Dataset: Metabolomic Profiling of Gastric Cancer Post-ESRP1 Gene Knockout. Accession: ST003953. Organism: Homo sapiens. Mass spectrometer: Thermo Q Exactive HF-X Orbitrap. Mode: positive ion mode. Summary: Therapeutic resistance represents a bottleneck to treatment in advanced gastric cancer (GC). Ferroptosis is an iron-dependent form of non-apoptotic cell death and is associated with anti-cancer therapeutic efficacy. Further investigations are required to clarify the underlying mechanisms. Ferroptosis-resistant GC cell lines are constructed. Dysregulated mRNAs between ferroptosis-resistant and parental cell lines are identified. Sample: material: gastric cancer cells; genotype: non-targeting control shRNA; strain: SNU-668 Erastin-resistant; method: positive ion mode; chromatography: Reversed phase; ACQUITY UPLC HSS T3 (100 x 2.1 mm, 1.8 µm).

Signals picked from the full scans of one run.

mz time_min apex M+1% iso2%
341.222 6.50 3.0e6 - -
359.203 6.50 2.6e6 - -
360.256 6.50 2.5e6 - -
391.283 6.50 2.5e6 - -
182.985 6.50 1.7e6 - -
83.069 6.50 1.3e6 - -
282.222 6.51 1.0e7 - -
479.311 6.51 2.2e6 - -
319.151 6.51 1.6e6 - -
535.518 6.52 1.4e7 - -
297.289 6.52 1.1e7 - -
511.519 6.52 6.7e6 - -
326.305 6.52 3.0e6 - -
458.383 6.52 2.7e6 - -
762.591 6.52 2.6e6 - -
435.307 6.52 2.5e6 - -
177.164 6.54 7.3e6 - -
191.179 6.54 7.1e6 - -
125.096 6.54 5.7e6 - -
240.268 6.54 5.5e6 - -
701.557 6.54 3.8e6 55 -
86.060 6.54 3.7e6 - -
228.196 6.54 3.5e6 - -
97.101 6.54 2.6e6 - -
303.056 6.54 2.5e6 - -
86.097 6.54 2.0e6 - -
283.535 6.54 1.9e6 - -
149.132 6.55 1.3e7 17 -
704.521 6.55 9.9e6 50 -
70.570 6.55 7.2e6 - -
111.081 6.55 6.4e6 - -
153.127 6.55 5.1e6 - -
581.399 6.55 3.9e6 - -
198.221 6.55 2.6e6 - -
70.821 6.55 2.0e6 - -
70.569 6.56 1.1e7 - -
97.065 6.56 6.1e6 - -
205.195 6.56 4.3e6 - -
209.190 6.56 3.9e6 - -
70.820 6.56 2.9e6 - -
452.312 6.56 2.6e6 - -
678.505 6.56 2.5e6 - -
80.089 6.56 1.5e6 - -
80.157 6.56 1.4e6 - -
264.268 6.57 5.2e6 - -
195.174 6.57 4.6e6 - -
574.534 6.57 4.1e6 82 -
151.148 6.57 3.7e6 - -
299.305 6.57 2.9e6 - -
136.021 6.57 2.0e6 - -
482.323 6.57 1.1e7 30 -
481.349 6.57 6.4e6 - -
308.294 6.58 1.4e7 26 -
282.244 6.58 7.6e6 - -
480.344 6.58 3.8e6 - -
291.268 6.58 3.3e6 - -
531.392 6.58 2.7e6 - -
752.519 6.59 4.8e6 62 -
442.320 6.59 2.3e6 - -
768.492 6.59 2.2e6 - -
136.120 6.59 1.7e6 - -
458.383 6.60 3.4e6 - -
718.573 6.60 1.6e6 - -
179.179 6.60 1.5e6 - -
161.096 6.60 1.4e6 - -
270.279 6.61 8.1e6 - -
379.281 6.61 4.2e6 - -
465.353 6.61 4.2e6 47 -
726.503 6.61 2.3e6 - -
518.321 6.61 2.3e6 - -
357.299 6.61 2.1e6 - -
302.244 6.61 1.8e6 - -
102.109 6.61 2.2e6 - -
263.245 6.61 1.6e6 - -
118.086 6.61 1.6e6 - -
135.080 6.61 1.5e6 - -
425.214 6.62 3.1e6 - -
340.240 6.62 1.9e6 - -
249.157 6.62 1.9e6 - -
452.369 6.62 1.8e6 - -
90.055 6.62 1.6e6 - -
115.095 6.62 1.4e6 - -
296.294 6.63 1.0e7 21 -
778.535 6.63 5.6e6 52 -
79.076 6.63 2.4e6 - -
249.185 6.63 1.7e6 - -
251.161 6.63 1.2e6 - -
182.985 6.64 2.6e6 - -
509.278 6.64 1.7e6 - -
242.247 6.64 1.6e6 - -
269.201 6.64 1.6e6 - -
110.020 6.64 1.5e6 - -
427.395 6.64 1.2e6 - -
403.232 6.64 1.1e6 - -
89.071 6.64 1.1e6 - -
356.264 6.64 1.4e7 16 -
301.140 6.64 1.1e7 21 -
466.330 6.64 6.5e6 - -
467.331 6.64 4.1e6 - -
383.203 6.64 3.9e6 - -
488.310 6.64 2.8e6 - -
337.234 6.64 2.2e6 - -
273.166 6.64 1.9e6 - -
427.360 6.64 1.5e6 - -
281.195 6.65 4.4e6 - -
282.186 6.65 4.2e6 - -
782.567 6.66 6.5e6 - -
478.388 6.66 3.7e6 - -
492.403 6.66 2.8e6 - -
88.114 6.66 1.4e6 - -
520.338 6.66 1.3e6 - -
209.080 6.67 1.4e7 16 -
279.158 6.67 1.0e7 19 -
121.028 6.67 7.8e6 - -
191.070 6.67 7.7e6 - -
454.292 6.67 5.8e6 - -
167.034 6.67 5.1e6 - -
297.101 6.67 3.6e6 - -
804.547 6.67 3.4e6 - -
190.050 6.67 2.9e6 - -
163.072 6.67 2.7e6 - -
103.125 6.67 2.4e6 - -
794.507 6.67 1.8e6 - -
151.072 6.67 1.3e6 - -
111.020 6.67 1.2e6 - -
72.045 6.67 9.3e5 - -
565.566 6.68 1.0e7 48 -
102.132 6.68 2.7e6 - -
643.526 6.68 2.6e6 - -
477.391 6.68 1.9e6 - -
355.245 6.68 1.8e6 - -
495.328 6.68 1.4e6 - -
283.190 6.68 1.3e6 - -
129.102 6.68 1.2e6 - -
335.218 6.68 1.1e6 - -
593.596 6.68 8.6e6 - -
332.292 6.68 4.2e6 - -
589.565 6.68 4.2e6 60 -
325.320 6.68 3.7e6 - -
102.147 6.68 2.8e6 - -
101.060 6.68 2.2e6 - -
77.576 6.68 1.9e6 - -
316.320 6.68 1.9e6 - -
398.282 6.68 1.8e6 - -
331.145 6.68 1.6e6 - -
77.578 6.68 1.3e6 - -
219.210 6.68 1.1e6 - -
371.315 6.69 1.1e7 24 -
89.116 6.69 7.5e6 - -
336.325 6.69 3.4e6 - -
381.297 6.69 2.3e6 - -
388.341 6.69 2.3e6 - -
323.294 6.69 2.1e6 - -
88.128 6.69 1.4e6 - -
265.244 6.69 1.1e6 - -
261.220 6.69 1.0e6 - -
80.147 6.69 9.1e5 - -
409.270 6.70 4.4e6 - -
588.430 6.70 2.6e6 - -
166.086 6.70 1.6e6 - -
407.276 6.70 1.1e6 - -
281.164 6.71 1.3e6 - -
111.044 6.71 1.1e6 - -
88.076 6.71 6.8e6 - -
805.553 6.71 1.2e6 - -
504.341 6.71 1.1e6 - -
783.570 6.72 4.1e6 27 -
184.985 6.72 1.0e6 - -
482.359 6.73 1.9e6 - -
215.125 6.73 1.7e6 - -
518.321 6.73 1.4e6 - -
404.206 6.73 1.2e6 - -
95.049 6.73 1.1e6 - -
207.099 6.73 8.9e5 - -
123.941 6.74 2.8e6 - -
108.081 6.74 9.0e5 - -
581.398 6.75 1.3e6 - -
102.120 6.75 1.1e6 - -
197.873 6.75 8.0e5 - -
84.067 6.75 1.8e6 - -
82.066 6.76 9.2e6 - -
401.341 6.76 6.2e6 30 -
103.095 6.76 1.7e6 - -
223.884 6.76 1.5e6 - -
315.787 6.76 1.1e6 - -
298.310 6.76 9.0e5 - -
283.196 6.76 8.9e5 - -
711.540 6.77 1.3e6 - -
283.372 6.77 7.9e5 - -
546.352 6.78 4.2e6 30 -
170.066 6.78 1.7e6 - -
689.558 6.78 1.5e6 - -
562.326 6.78 1.4e6 - -
266.876 6.78 1.1e6 - -
135.080 6.78 1.0e6 - -
551.354 6.78 7.4e5 - -
339.237 6.78 7.8e6 - -
524.370 6.78 4.6e6 27 -
653.440 6.78 2.5e6 54 -
744.552 6.78 2.1e6 66 -
